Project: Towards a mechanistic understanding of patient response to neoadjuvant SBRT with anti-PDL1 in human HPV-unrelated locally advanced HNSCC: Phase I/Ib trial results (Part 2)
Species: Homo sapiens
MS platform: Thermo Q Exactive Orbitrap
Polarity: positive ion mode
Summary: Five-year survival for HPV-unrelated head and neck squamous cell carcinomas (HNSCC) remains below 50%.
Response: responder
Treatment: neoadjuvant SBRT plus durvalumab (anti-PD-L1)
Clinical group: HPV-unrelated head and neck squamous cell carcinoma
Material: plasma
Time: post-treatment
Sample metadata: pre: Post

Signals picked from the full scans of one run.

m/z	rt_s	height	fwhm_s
286.201	107	1.1e7	2
909.066	107	9.6e6	2
156.011	107	3.2e6	3
477.018	107	3.0e6	4
153.048	107	2.1e6	3
218.211	107	1.7e6	2
295.060	107	1.7e6	3
135.084	107	1.3e6	4
223.065	107	1.0e6	3
459.026	107	9.2e5	3
166.043	107	9.0e5	3
156.102	107	8.1e5	1
139.032	107	6.1e5	3
931.048	107	5.4e5	3
132.988	108	3.0e6	4
257.149	108	6.7e5	2
114.091	109	4.0e7	2
310.201	109	5.2e6	2
332.243	109	9.4e5	1
155.118	109	7.5e5	2
319.128	109	5.3e5	2
270.961	109	4.9e5	2
288.216	109	6.5e6	1
199.015	109	1.1e6	3
184.985	109	1.0e6	3
240.180	109	7.1e5	1
245.138	109	4.2e6	2
262.954	109	9.1e5	2
157.988	110	2.1e6	4
308.206	110	1.9e6	2
312.216	110	6.0e5	2
90.507	110	4.9e5	3
111.020	110	8.2e6	3
111.519	110	6.0e6	3
285.130	110	3.4e6	2
112.018	110	3.3e6	3
139.988	110	3.0e6	3
110.020	110	2.5e6	3
263.148	110	2.3e6	2
156.991	110	2.3e6	3
